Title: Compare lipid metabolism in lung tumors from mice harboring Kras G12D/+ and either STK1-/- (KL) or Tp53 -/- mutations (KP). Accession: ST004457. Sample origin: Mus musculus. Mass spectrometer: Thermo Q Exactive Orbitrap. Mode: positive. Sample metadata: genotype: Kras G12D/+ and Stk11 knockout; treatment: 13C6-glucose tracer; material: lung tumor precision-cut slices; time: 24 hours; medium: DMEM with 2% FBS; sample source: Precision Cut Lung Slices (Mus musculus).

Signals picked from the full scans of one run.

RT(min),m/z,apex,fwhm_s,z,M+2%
11.97,713.561,8.4e5,7,-,-
11.97,754.573,4.2e6,6,-,-
11.97,698.579,4.1e6,5,-,-
11.97,700.586,3.8e6,6,1,109
11.97,1551.109,2.2e6,9,-,-
11.97,1424.103,2.0e6,6,1,-
11.97,792.564,1.6e6,3,-,-
11.97,723.545,1.0e6,5,-,-
11.97,831.774,9.6e5,7,-,-
11.97,741.583,8.6e5,4,-,-
11.97,1507.093,7.4e5,3,-,-
11.98,820.738,7.9e6,10,-,-
11.98,1504.131,5.3e6,5,1,-
11.98,742.573,3.5e6,8,1,-
11.98,697.575,2.8e6,6,-,-
11.98,1528.124,2.6e6,6,-,-
11.98,730.572,2.1e6,6,-,-
11.98,738.505,1.9e6,9,-,-
11.98,1472.065,1.1e6,9,1,-
11.98,895.757,9.5e5,3,-,-
11.98,973.795,9.1e5,6,-,-
11.98,627.534,7.7e5,3,-,-
11.98,826.757,7.6e5,5,-,-
11.99,718.564,4.4e6,2,-,-
11.99,1616.159,3.2e6,5,1,69
11.99,727.537,3.1e6,5,-,-
11.99,1507.139,3.0e6,6,-,-
11.99,794.551,2.5e6,5,-,-
11.99,698.511,2.3e6,7,-,-
11.99,1510.164,1.7e6,3,1,-
11.99,605.550,1.3e6,7,-,-
11.99,1575.112,1.3e6,4,-,-
11.99,1572.099,8.4e5,5,-,-
11.99,801.583,7.9e5,4,-,-
12.00,812.543,2.5e6,9,-,-
12.00,1557.156,1.7e6,4,1,41
12.00,821.629,1.5e6,4,-,-
12.00,1577.122,9.2e5,3,-,-
12.01,821.741,4.0e6,10,-,-
12.01,1595.168,3.7e6,6,1,48
12.01,830.566,2.7e6,5,1,-
12.01,1554.144,2.3e6,5,1,47
12.01,1552.120,2.1e6,7,1,-
12.01,650.512,1.8e6,5,1,-
12.01,860.806,1.7e6,5,-,-
12.01,1438.121,1.5e6,4,-,-
12.01,712.527,1.4e6,4,-,-
12.01,1408.111,1.3e6,4,1,-
12.01,830.634,8.8e5,4,-,-
12.01,756.603,8.5e5,6,-,-
12.01,1574.176,8.4e5,5,-,-
12.01,931.844,8.3e5,6,-,-
12.01,757.606,8.0e5,4,-,-
12.02,768.588,3.8e6,7,1,-
12.02,896.769,3.7e6,8,1,-
12.02,710.556,3.5e6,5,1,-
12.02,522.597,2.8e6,7,1,-
12.02,1529.131,2.6e6,5,1,102
12.02,946.781,2.2e6,9,-,-
12.02,788.520,1.4e6,4,-,-
12.02,762.527,1.2e6,5,-,-
12.02,847.756,9.5e5,6,-,-
12.02,850.767,8.4e5,5,-,-
12.03,899.780,2.4e6,10,1,-
12.03,923.779,2.2e6,5,1,-
12.03,859.652,2.0e6,4,1,-
12.03,750.543,1.6e6,4,1,-
12.03,903.811,1.2e6,8,1,-
12.03,700.527,1.2e6,4,-,-
12.03,720.608,1.1e6,3,-,-
12.03,1462.119,1.1e6,4,1,-
12.03,927.811,9.7e5,6,-,-
12.03,970.785,9.2e5,7,1,-
12.03,950.796,7.3e5,6,-,-
12.04,906.790,3.7e6,5,1,20
12.04,704.522,3.2e6,5,1,-
12.04,1498.123,2.7e6,5,1,-
12.04,840.574,2.6e6,8,-,-
12.04,738.540,1.7e6,3,1,-
12.04,544.456,1.5e6,6,-,-
12.04,813.546,1.5e6,9,-,-
12.04,928.832,1.4e6,7,1,-
12.04,625.519,1.3e6,4,1,-
12.04,788.544,1.3e6,6,1,-
12.04,814.559,1.3e6,8,1,-
12.04,781.590,1.2e6,4,-,-
12.04,861.809,1.1e6,5,-,-
12.04,1433.076,1.1e6,4,-,-
12.04,901.804,8.4e5,3,-,-
12.04,868.641,8.1e5,4,-,-
12.04,531.462,7.8e5,8,-,-
12.04,1432.111,7.6e5,3,-,-
12.04,1476.134,5.6e6,6,1,31
12.04,796.584,5.2e6,5,1,16
12.04,1434.125,2.3e6,3,1,-
12.04,920.769,2.3e6,5,-,-
12.04,836.543,2.0e6,7,1,-
12.04,1456.074,1.4e6,5,-,-
12.04,601.519,1.3e6,4,-,-
12.04,729.612,1.0e6,6,-,-
12.04,724.595,9.4e5,5,-,-
12.05,944.769,6.8e6,6,1,-
12.05,740.555,3.2e6,3,-,-
12.05,858.600,1.5e6,6,1,-
12.05,799.594,1.5e6,6,-,-
12.05,657.234,1.2e6,4,-,-
12.05,726.601,1.1e6,3,-,-
12.05,974.749,1.1e6,4,-,-
12.05,755.539,8.7e5,6,-,-
12.05,728.607,8.5e5,4,-,-
12.05,725.598,8.0e5,3,-,-
12.06,1503.152,6.6e6,4,-,-
12.06,1436.139,4.2e6,2,1,-
12.06,1508.138,3.9e6,3,1,42
12.06,835.603,2.4e6,4,-,-
12.06,837.608,2.3e6,5,1,-
12.06,846.753,1.7e6,6,-,-
12.06,849.763,1.5e6,6,-,-
12.06,1460.096,1.4e6,5,1,-
12.06,799.635,1.4e6,2,1,98
12.06,727.606,1.1e6,5,-,-
12.06,696.494,1.0e6,3,-,-
12.06,730.615,1.0e6,3,-,-
12.06,1522.117,1.0e6,3,1,-
12.06,736.527,9.2e5,5,-,-
12.07,1574.148,3.2e6,3,1,-
12.07,795.622,1.7e6,3,-,-
12.07,1577.163,1.3e6,2,-,-
12.07,780.589,1.2e6,4,-,-
12.07,1335.851,1.0e6,4,-,-
12.07,1580.144,8.7e5,3,-,-
12.08,1466.115,5.4e6,5,1,-
12.08,1408.073,3.7e6,3,1,55
12.08,1476.096,3.3e6,3,1,-
12.08,1480.127,2.2e6,6,-,-
12.08,791.606,2.1e6,4,-,-
12.08,797.626,1.8e6,5,-,-
12.08,1440.098,1.7e6,6,-,-
12.08,677.531,1.7e6,8,-,-
12.08,1426.117,1.3e6,6,1,85
12.09,1465.171,3.5e6,3,1,43
12.09,1463.173,1.0e6,3,1,-
12.09,1461.164,9.2e5,2,-,-
12.10,1548.169,1.5e6,8,-,-
12.11,1441.101,1.4e6,5,1,-
12.11,1531.186,1.1e6,4,1,-
12.12,767.679,4.4e6,9,-,-
12.12,676.527,3.2e6,8,-,-
12.12,724.998,1.7e6,7,-,-
12.12,769.582,1.6e6,3,-,-
12.12,744.328,1.5e6,6,-,-
12.13,1506.258,1.4e6,3,1,-
12.15,610.183,1.3e6,6,-,-
12.15,1541.202,1.0e6,8,-,-
12.16,1430.096,1.0e6,4,-,-
12.17,1496.047,2.4e6,5,1,-
12.17,1532.169,1.6e6,3,-,-
12.17,1508.159,1.1e6,3,1,-
12.17,1559.161,9.9e5,3,-,-
12.17,1516.191,8.6e5,7,-,-
12.17,695.531,3.8e6,5,1,-
12.17,1426.085,1.3e6,4,1,-
12.17,770.510,1.2e6,4,-,-
12.17,1438.122,1.1e6,3,-,-
12.17,705.590,1.0e6,16,-,-
12.17,607.508,8.6e5,6,-,-
12.18,692.521,6.6e6,6,1,20
12.18,794.625,2.0e6,6,1,-
12.18,1535.161,1.3e6,3,-,-
12.18,1568.162,1.0e6,4,-,-
12.18,1507.093,7.8e5,5,-,-
12.19,704.558,5.1e6,6,1,-
12.19,773.587,4.0e6,7,1,-
12.19,754.537,2.8e6,5,1,-
12.19,775.595,2.3e6,7,-,-
12.19,816.589,2.1e6,5,-,-
12.19,1514.184,1.2e6,7,-,-
12.19,1550.151,1.0e6,4,-,-
12.19,861.667,9.8e5,3,-,-
12.19,722.512,9.4e5,6,-,-
12.20,583.508,3.3e6,4,1,-
12.20,1560.171,2.1e6,4,1,-
12.20,730.538,1.4e6,8,-,-
12.21,1434.088,3.3e6,4,1,54
12.21,1440.137,1.5e6,4,-,-
12.21,1478.076,1.1e6,5,-,-
12.21,1517.195,1.1e6,6,-,-
12.22,757.621,4.4e6,5,1,17
12.22,1536.170,4.0e6,5,1,45
12.22,1424.047,3.3e6,4,1,56
12.22,746.508,2.8e6,4,1,-
12.22,1516.109,2.2e6,3,-,-
12.22,896.769,9.1e5,5,-,-
12.23,1552.167,5.5e6,6,1,-
12.23,1508.105,4.4e6,7,1,-
12.23,571.578,3.1e6,5,1,-
12.23,764.521,1.3e6,5,-,-
12.24,553.568,3.5e6,5,1,-
12.24,1512.173,3.2e6,4,1,-
12.24,1464.115,2.8e6,9,-,-
